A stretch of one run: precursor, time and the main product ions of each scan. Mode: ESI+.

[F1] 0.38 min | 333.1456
301.121 41
234.917 616
168.948 63
136.940 999
96.921 70

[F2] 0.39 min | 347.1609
315.134 255
287.961 44
286.918 117
273.121 150
272.827 148
270.827 56
270.814 43
269.000 64
265.064 49
265.024 167
264.990 42
264.923 725
264.753 91
249.083 41
249.019 41
248.952 133
246.951 47
227.115 85
208.013 167
207.991 50
206.996 99
192.013 54
191.085 48
184.099 64
182.978 70
182.964 96
167.954 45
166.949 999
149.025 63
140.065 46
136.939 153
114.892 437
112.895 490
100.917 192
98.919 69

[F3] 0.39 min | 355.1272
355.126 500
323.101 47
281.017 43
278.893 49
273.111 59
272.825 614
257.997 73
257.147 332
256.851 78
254.852 57
238.883 129
236.879 105
192.039 149
192.013 76
191.982 115
191.006 194
156.041 115
140.067 204
138.937 42
136.938 95
116.891 332
114.893 999
112.895 194
98.918 83
96.921 220

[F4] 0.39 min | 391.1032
308.910 47
292.876 999
136.940 172
112.896 802

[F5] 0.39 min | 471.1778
388.886 77
373.094 65
329.029 45
307.077 106
306.912 144
291.041 42
290.991 42
290.906 579
276.900 80
246.954 59
234.913 82
218.943 680
218.242 42
166.950 123
150.977 72
136.940 999
114.893 49
112.895 90

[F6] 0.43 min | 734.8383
734.841 999
652.836 59
636.863 320
578.904 107
570.833 189
562.930 64
554.859 553
538.884 214
496.898 66
482.923 36
480.926 139
472.856 352
456.882 390
440.908 64
414.899 40
398.924 78
382.948 43
374.878 87
332.896 38
318.917 38
316.921 226
308.850 39
300.947 175
292.876 884
276.902 208
234.917 92
218.943 130
136.940 128
112.896 138

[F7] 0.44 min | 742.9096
742.911 999
660.908 87
644.934 286
578.904 410
562.931 780
546.957 151
496.901 76
480.927 581
464.954 411
448.979 32
414.898 40
398.924 222
382.950 156
316.921 460
300.947 715
292.875 44
284.972 158
234.917 100
218.943 302
202.969 44
136.940 202

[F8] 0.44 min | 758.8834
758.886 999
676.883 43
660.907 403
594.877 207
578.904 854
562.931 350
496.901 351
480.927 717
464.953 140
414.897 122
398.924 273
382.950 106
332.895 76
316.921 760
300.947 504
284.973 49
234.917 159
218.943 308
136.940 190

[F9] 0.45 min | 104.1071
104.109 999
61.083 19
60.083 364
59.083 20
59.075 25
58.067 241

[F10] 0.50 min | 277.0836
277.084 999
235.168 22
216.923 14
203.092 46
196.107 15
195.099 15
172.994 12
159.115 15
157.049 122
139.003 12
136.937 24
135.116 36
112.896 304
98.975 14
96.926 92
93.071 14

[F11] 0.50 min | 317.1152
317.115 397
234.917 148
218.943 393
136.940 999

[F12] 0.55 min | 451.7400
435.153 999
434.254 333
415.305 108
396.109 318
354.092 100
353.891 100
332.134 194
287.974 90
239.150 549
235.056 82
195.098 149
176.027 282
160.899 135
121.065 117
119.086 58
112.896 57

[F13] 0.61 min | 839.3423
839.341 119
453.167 999
425.136 249

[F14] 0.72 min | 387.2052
331.131 999
275.068 120
231.078 64
175.015 437

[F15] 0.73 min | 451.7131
435.371 840
435.329 120
434.874 999
416.326 235
410.176 116
380.298 224
332.132 349
276.070 96
239.154 711
117.009 249
89.059 326

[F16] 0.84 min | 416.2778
135.080 45
120.089 595
119.086 999

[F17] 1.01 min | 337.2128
337.215 999
319.265 12
305.212 33
302.219 18
279.090 23
277.181 26
277.158 11
277.112 17
254.914 11
223.128 10
216.949 82
187.111 46
159.117 20
144.095 12
133.074 28
133.063 144
127.079 16
119.088 30
96.922 10
91.055 10
79.054 9
59.064 51

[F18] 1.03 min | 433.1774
416.217 999
392.165 88
391.175 49
351.099 108
282.141 82
281.138 117
136.083 91
135.081 225
120.089 242
119.086 914
107.084 87

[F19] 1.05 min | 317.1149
317.115 999
300.262 224
299.273 18
282.250 440
264.239 104
256.965 117
254.255 48
179.149 19
109.103 22
97.105 21
57.077 40

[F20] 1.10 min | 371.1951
371.198 538
353.246 95
315.136 449
311.219 97
268.263 158
259.191 54
241.177 54
221.153 98
185.134 63
175.018 94
159.116 52
157.099 79
147.066 48
129.054 232
111.044 82
59.062 999

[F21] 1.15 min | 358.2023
358.201 285
342.097 52
341.307 103
341.269 84
341.239 77
341.093 999
323.260 73
309.239 234
309.207 113
298.955 84
291.239 83
281.209 59
274.970 158
256.964 471
229.041 53
225.146 52
173.133 46
152.063 171
149.022 80
135.082 57
121.101 46

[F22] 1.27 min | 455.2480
455.244 999
420.359 62
402.347 118
395.168 150
384.334 579
366.323 435
345.277 75
284.242 34
284.179 195
283.174 68
223.144 45
211.167 58
159.116 38
149.129 37
134.093 35
133.083 35
133.072 69
119.086 373
104.110 46
88.072 28
59.063 222

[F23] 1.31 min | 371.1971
371.198 999
355.069 10
329.084 10
311.254 42
293.244 12
259.186 14
241.175 8
215.084 109
190.170 22
183.042 14
165.030 17
159.019 194
147.115 25
147.077 13
147.065 20
129.055 48
121.103 8
73.047 8
71.050 9
59.061 16
57.071 9

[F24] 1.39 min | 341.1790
341.178 999
324.332 8
323.294 72
323.255 24
323.179 8
309.242 88
301.141 39
291.234 98
281.248 52
281.074 15
277.217 22
267.195 11
265.060 69
245.227 21
233.036 14
229.044 41
228.092 13
197.083 19
195.134 6
193.050 6
173.131 12
167.101 23
167.085 26
152.060 41
147.117 8
139.109 16
139.040 16
135.116 36
133.104 15
133.066 10
123.119 20
121.099 20
119.017 10
95.050 13
91.057 9
57.075 7

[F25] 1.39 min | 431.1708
431.174 999
414.297 27
413.304 13
389.277 26
375.112 155
371.302 32
346.281 25
335.176 36
329.251 18
329.214 12
319.193 18
319.050 74
312.297 26
311.241 53
311.206 29
292.150 11
287.203 25
280.149 11
279.117 39
273.181 70
271.204 16
251.193 11
251.184 16
243.018 34
223.050 48
215.140 7
184.070 13
175.036 22
161.033 43
147.115 16
147.017 8
133.105 8
104.992 17
97.065 7
59.061 8
57.072 23

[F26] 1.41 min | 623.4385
623.439 999
542.321 22
323.196 37
301.141 5
104.108 127

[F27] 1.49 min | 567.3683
567.368 999
508.251 717
507.252 92
507.156 255
425.153 41
104.106 56

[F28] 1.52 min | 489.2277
489.229 999
430.240 177
429.235 44
407.192 43
369.165 41
293.096 37
265.106 104
249.114 67
229.085 32
195.119 45
163.079 27
131.081 24
119.049 191
105.070 576
104.109 44
74.097 28

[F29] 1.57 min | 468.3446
468.346 336
451.364 283
283.175 999
177.112 133
133.086 231
89.061 115

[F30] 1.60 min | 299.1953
299.197 999
267.194 20
243.063 76
197.161 35
187.000 347
130.937 247
127.077 14
96.951 55

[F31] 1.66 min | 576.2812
576.280 961
518.321 999
459.249 570
435.172 51
313.272 63
229.002 41
146.982 51
104.108 75

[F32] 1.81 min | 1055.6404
1055.646 999
560.309 139
546.344 6
545.339 14
544.336 11
534.295 130
533.339 11
532.339 9
501.238 16
475.218 11

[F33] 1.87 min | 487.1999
487.201 999
353.127 117
219.055 183

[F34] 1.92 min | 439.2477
439.247 255
379.214 109
337.204 189
319.194 999

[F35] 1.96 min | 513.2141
513.214 321
457.152 999

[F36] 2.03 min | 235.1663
235.169 999
220.125 114
219.123 8
218.112 17
205.102 20
179.107 183
161.056 21
123.039 56
57.073 82

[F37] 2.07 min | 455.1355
455.136 999
437.358 43
395.099 10
387.319 31
348.721 43
340.222 19
340.207 100
212.239 30
199.127 7
177.112 21
137.061 18
133.085 39
88.111 10

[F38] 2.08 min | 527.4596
510.407 339
510.187 61
471.110 53
328.205 999
327.201 572
239.148 40
178.115 55
177.112 161
134.089 118
133.086 352
89.060 202

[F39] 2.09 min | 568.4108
568.415 101
510.356 999
509.187 84
492.344 67
184.073 223
104.108 57

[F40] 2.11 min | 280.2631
280.263 147
263.236 71
206.089 141
205.084 51
150.026 935
149.023 999
121.028 60

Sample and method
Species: Ovis aries
This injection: material: plasma; dose: high; treatment: gestational BPA
Project: Metabolomics Workbench ST000686 - GNPS - Lipodomics and Gestational bisphenol A (BPA) exposure
